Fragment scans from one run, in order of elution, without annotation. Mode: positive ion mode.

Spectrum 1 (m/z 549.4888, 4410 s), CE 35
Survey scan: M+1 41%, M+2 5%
254.7710 11
305.1301 15
310.3043 11
311.3575 41
312.2431 7
313.2347 54
393.1533 11
393.8716 14
400.1477 23
414.1965 11
433.0245 11
459.8489 11
481.1279 20
489.1750 13
502.8581 41
503.8749 25
517.1678 28
526.7596 18
530.6924 58
531.3409 100
532.2807 57

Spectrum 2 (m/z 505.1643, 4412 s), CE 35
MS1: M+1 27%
258.9817 30
271.0916 32
283.0572 32
309.3387 96
312.1370 22
313.3232 30
314.2772 27
322.8411 24
347.8456 30
372.2437 48
395.3647 32
428.4604 38
440.3649 61
442.7241 44
443.3813 35
459.1295 30
477.5626 30
483.8243 27
486.5753 70
496.0134 100

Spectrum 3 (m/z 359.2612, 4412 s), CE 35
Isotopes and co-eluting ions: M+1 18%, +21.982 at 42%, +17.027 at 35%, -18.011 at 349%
149.0432 3
165.0646 2
169.1724 2
187.1656 4
199.2004 4
214.1950 3
227.1893 2
229.1995 2
247.1432 5
255.0397 6
257.1437 2
265.2646 4
267.1393 3
270.2608 2
275.2378 2
276.1328 5
298.1599 3
313.2581 14
315.1201 2
317.8371 6
323.3332 15
338.2210 3
341.3426 100

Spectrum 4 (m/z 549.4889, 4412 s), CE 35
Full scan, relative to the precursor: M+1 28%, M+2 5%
163.0147 25
221.1354 15
223.9857 8
260.9706 10
301.2465 16
309.3078 40
312.3884 11
377.3326 24
398.6953 15
417.2747 18
421.7997 12
435.3005 7
446.3102 16
458.9954 9
461.5108 13
475.3708 23
490.1678 13
491.4423 9
493.1414 13
501.1888 18
503.0640 11
504.2804 13
511.5939 11
521.5851 39
526.0208 10
531.0701 100
532.0906 71

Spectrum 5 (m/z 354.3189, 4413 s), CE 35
295.2756 9
313.2722 100
331.1300 63
336.2637 18
337.3127 3

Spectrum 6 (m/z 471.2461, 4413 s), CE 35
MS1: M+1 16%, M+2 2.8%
176.8308 9
217.8903 53
218.9541 22
245.1742 6
302.1680 7
331.3057 7
349.1005 7
360.6886 7
380.1661 10
408.9649 8
410.7613 15
414.3133 4
430.1864 100
431.1630 99
433.9221 11
441.4740 8
453.4733 32
454.2878 40
455.5502 18
463.0530 7

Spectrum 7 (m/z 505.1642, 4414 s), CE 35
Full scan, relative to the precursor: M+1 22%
152.8846 13
168.1599 21
213.1300 16
250.7381 13
255.0029 24
287.3010 13
309.3040 43
312.1707 12
331.3593 18
350.3277 22
390.4664 15
393.1756 12
397.4537 17
416.3718 23
417.3669 31
449.8922 15
451.1422 18
461.2612 21
468.5174 25
469.3441 12
482.3082 22
485.5297 14
487.0721 100
488.5659 15
493.1182 15
496.3581 19

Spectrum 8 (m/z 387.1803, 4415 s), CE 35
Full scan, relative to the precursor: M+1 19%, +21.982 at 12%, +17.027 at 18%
115.1392 5
118.9911 6
127.0727 16
135.0397 25
137.0776 10
144.9771 9
155.0050 5
157.0374 5
193.2414 4
197.1055 10
206.7861 7
211.0474 4
213.1176 4
245.0583 15
253.3154 10
255.2362 9
262.9887 34
265.1436 15
281.1237 58
283.2704 7
340.8281 38
343.1398 7
351.1349 16
356.2545 5
364.9365 6
366.2013 12
369.3701 100
379.2522 4
383.2771 4

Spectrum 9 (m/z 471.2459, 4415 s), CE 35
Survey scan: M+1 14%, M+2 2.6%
175.0543 4
176.9301 8
183.0808 3
218.0158 46
218.9900 19
233.1547 4
275.8541 5
281.2960 4
286.1696 6
327.3036 5
383.3881 5
384.4550 4
386.4751 5
391.2082 4
401.1814 9
411.3800 7
422.2335 6
423.2885 5
426.0508 8
430.4663 38
431.1153 100
447.3406 6
448.8188 14
453.9299 11
455.1595 8

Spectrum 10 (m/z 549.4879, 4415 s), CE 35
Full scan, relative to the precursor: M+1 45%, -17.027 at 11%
162.9051 13
165.0601 13
281.1904 12
309.2572 7
311.1534 15
313.2721 45
325.9290 11
335.3680 13
418.3057 7
426.1263 8
450.7001 9
459.2453 11
473.9306 10
482.4073 11
489.5573 17
504.1794 18
508.0510 25
516.5281 13
521.7305 9
526.2382 12
529.2949 14
531.2210 100
532.2375 42
533.8036 13
539.7859 11
541.5142 24

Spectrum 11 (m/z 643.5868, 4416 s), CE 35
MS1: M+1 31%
425.2584 56
553.4351 56
557.5798 60
561.8251 44
562.5497 75
595.4984 44
612.8386 100
614.2994 48
625.5248 36

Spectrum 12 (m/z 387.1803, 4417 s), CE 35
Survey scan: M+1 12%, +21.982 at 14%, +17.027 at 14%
118.9455 20
122.8513 6
127.0251 45
134.8207 18
136.8864 10
150.9478 8
167.8639 5
206.9103 5
243.0765 6
248.9681 4
254.8667 22
262.2952 7
263.0772 66
265.2307 18
281.0291 83
282.8860 12
295.1470 7
297.8448 5
308.3382 4
311.1379 5
312.3053 7
315.1533 6
327.3433 24
333.4076 7
338.2746 4
340.9005 30
343.2780 5
344.8688 6
355.4188 9
363.0340 13
365.2715 5
368.3562 61
369.3044 100
377.4398 9
378.3713 13

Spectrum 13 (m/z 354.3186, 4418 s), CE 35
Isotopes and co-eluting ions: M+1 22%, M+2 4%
295.2558 4
313.2496 100
326.3732 46
331.1247 53
336.2938 17

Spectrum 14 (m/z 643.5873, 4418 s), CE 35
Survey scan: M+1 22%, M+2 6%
201.1195 35
326.3288 38
518.7021 35
549.7539 38
561.9338 41
579.3474 35
583.7725 47
597.3453 69
598.1895 57
613.9742 79
616.1686 32
625.4168 100
634.1993 32
636.8207 25

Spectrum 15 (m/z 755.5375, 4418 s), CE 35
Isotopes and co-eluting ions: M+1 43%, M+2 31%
495.0848 100
685.5812 44
709.4468 32
719.4005 22
736.6043 34
737.5007 58
746.8808 23

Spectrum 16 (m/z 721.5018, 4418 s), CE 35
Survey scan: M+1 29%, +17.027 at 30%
247.2203 42
248.2569 59
293.1820 51
386.3533 43
413.3875 39
453.1910 43
543.9525 100
661.2365 76
670.3845 75
676.0566 55
676.9800 51
683.1597 47
703.3405 38

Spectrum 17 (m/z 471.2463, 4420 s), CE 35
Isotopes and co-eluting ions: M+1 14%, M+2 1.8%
176.8956 9
217.9499 58
303.8677 3
372.3958 5
384.2795 4
424.8806 3
430.1660 100
447.0236 13
447.7343 19
453.2721 11
457.5511 4
459.9292 2
461.9375 3

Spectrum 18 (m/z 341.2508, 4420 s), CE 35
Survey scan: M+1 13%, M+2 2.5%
109.0244 2
120.9701 4
135.0357 4
146.9737 2
149.0432 2
247.2386 5
305.2662 4
323.3563 100

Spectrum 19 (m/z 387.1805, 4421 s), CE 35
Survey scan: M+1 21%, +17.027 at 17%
118.9771 39
126.9097 42
132.9103 4
135.0493 31
137.0417 16
145.1076 4
151.1635 5
233.0728 5
245.1433 13
254.9942 6
263.0273 74
265.1243 23
277.0171 5
281.1461 100
296.3555 16
299.1353 4
340.7744 15
342.7347 5
343.3824 8
345.8558 5
351.3014 12
358.3452 4
361.1756 4
366.7272 11
368.6862 44
369.3977 83
378.2411 7

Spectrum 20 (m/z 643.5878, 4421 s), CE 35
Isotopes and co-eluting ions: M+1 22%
349.0718 12
351.0834 15
364.1728 12
562.4970 12
569.6892 16
597.3062 42
625.5519 100
634.8517 20

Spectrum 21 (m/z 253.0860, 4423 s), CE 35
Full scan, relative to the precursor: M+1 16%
122.9492 2
129.0043 12
151.0076 100
151.9661 4
167.0269 4
169.1460 2
179.0674 2
185.0501 3
197.1079 5
225.1561 10
235.1520 2
238.1467 17

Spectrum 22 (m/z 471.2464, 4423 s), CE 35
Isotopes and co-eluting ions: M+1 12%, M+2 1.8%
176.9174 12
217.9993 53
331.1396 4
373.3624 2
384.3109 3
425.3451 6
430.1216 100
440.3268 2
446.9017 7
447.8792 26
453.3565 5
461.3613 4

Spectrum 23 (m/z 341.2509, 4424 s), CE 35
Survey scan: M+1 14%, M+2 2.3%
121.0696 3
135.0700 3
149.0788 2
160.9901 2
247.2675 7
296.2224 3
299.2580 2
323.2639 100

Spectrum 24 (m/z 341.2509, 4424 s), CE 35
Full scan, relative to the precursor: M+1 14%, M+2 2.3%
307.3350 5
325.3216 100

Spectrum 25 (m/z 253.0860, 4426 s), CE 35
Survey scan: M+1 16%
128.9816 11
150.9789 100
167.1267 3
169.0300 3
179.1437 3
185.1569 2
197.1140 6
210.8741 3
225.1333 10
235.2533 5
238.0542 18
239.1793 2

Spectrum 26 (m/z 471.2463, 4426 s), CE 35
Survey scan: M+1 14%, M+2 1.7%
176.8808 5
217.9313 32
219.7466 2
331.3724 4
384.1676 4
425.0113 7
430.1757 100
447.2723 12
447.9309 12
452.4180 3
453.4743 7
461.7563 3

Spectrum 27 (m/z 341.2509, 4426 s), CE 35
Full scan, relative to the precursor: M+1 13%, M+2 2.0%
108.9688 2
121.0380 3
135.0216 4
149.0487 3
175.0161 2
247.2724 5
299.2594 2
305.3246 3
312.3805 2
323.2615 100

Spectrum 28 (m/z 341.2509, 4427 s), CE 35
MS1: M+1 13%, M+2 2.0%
307.2701 5
325.3838 100

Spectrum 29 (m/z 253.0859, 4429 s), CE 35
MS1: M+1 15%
128.9893 9
151.0251 100
152.0675 2
179.0721 2
185.1380 3
197.0777 7
225.1340 11
235.1901 5
238.0714 18
239.0916 2

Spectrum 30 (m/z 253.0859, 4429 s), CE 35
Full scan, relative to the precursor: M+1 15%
128.9510 9
150.9345 100
151.9992 14
185.1384 4
197.1522 6
225.1421 8
238.0922 16
239.1138 6

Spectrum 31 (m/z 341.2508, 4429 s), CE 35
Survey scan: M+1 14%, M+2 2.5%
307.3232 4
314.3895 9
325.2905 100

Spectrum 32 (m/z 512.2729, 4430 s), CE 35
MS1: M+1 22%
181.2089 39
185.1758 42
377.3414 26
429.9190 29
456.2590 29
471.1501 100
481.3912 77
490.7133 55
492.1186 29
493.5919 68
495.1791 39
508.4520 45

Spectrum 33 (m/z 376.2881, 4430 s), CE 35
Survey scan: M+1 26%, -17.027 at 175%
130.0370 6
279.1396 7
292.2392 7
297.2835 8
313.3589 100
318.9142 12
323.4012 10
325.9495 16
328.9691 8
335.0920 91
340.2556 14
341.3582 19
347.7518 8
352.9106 18
355.8141 17
356.4330 8
358.3743 38
359.1870 38

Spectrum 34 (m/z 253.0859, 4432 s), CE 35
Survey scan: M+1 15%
129.0186 10
150.9367 100
152.0093 16
167.1118 3
185.1429 4
197.1481 4
225.0979 9
226.1429 3
238.2017 13
239.0854 7

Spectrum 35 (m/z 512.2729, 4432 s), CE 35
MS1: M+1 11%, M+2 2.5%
206.9367 44
315.2925 38
344.2900 32
376.2863 22
398.9981 54
443.9708 44
449.2852 100
468.7068 50
471.2178 29
476.7221 35
484.6969 44
491.5955 38
494.8117 70
497.1392 32
499.0030 35

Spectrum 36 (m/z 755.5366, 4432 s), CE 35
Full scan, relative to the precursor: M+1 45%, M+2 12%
318.8336 42
426.7307 35
501.7877 39
503.6028 39
557.5349 45
608.0451 45
659.0045 56
696.3674 56
714.1855 100
737.5089 45

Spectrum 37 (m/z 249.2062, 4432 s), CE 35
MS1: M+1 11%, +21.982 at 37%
100.9538 4
116.8571 15
145.1230 2
173.0386 100
175.0982 6
185.2018 2
187.2206 3
193.1034 6
203.2139 6
220.9613 3
231.0856 24

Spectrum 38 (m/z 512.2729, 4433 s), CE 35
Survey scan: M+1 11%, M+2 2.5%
262.0255 28
290.2067 35
294.0192 30
309.2376 33
313.2810 57
375.4014 52
392.1708 23
399.8802 38
413.1971 56
423.4089 28
431.4440 28
443.4412 28
450.7017 25
453.3509 49
460.8102 28
466.7667 43
471.8336 26
472.4623 18
477.2333 66
483.1369 55
490.9261 35
491.7914 25
495.2940 100
496.0685 58
499.9931 53
509.7541 58

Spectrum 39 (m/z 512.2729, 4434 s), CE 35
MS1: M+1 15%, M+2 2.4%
219.2264 13
331.2962 16
375.6812 21
377.2602 32
399.7608 18
408.3486 22
440.7310 25
455.1331 15
467.1885 21
468.6777 16
471.2406 17
481.3420 51
494.1076 100
494.7903 17
495.4507 44

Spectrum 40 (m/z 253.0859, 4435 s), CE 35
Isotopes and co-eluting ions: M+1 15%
128.9334 11
150.9279 100
151.9804 15
167.0947 4
197.1299 6
225.1569 10
226.0788 4
238.1003 19
239.1286 5

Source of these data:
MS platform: LTQ-FT (Thermo Fisher Scientific)
Run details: a blank or control run
Project: LC-MS analysis of parsley
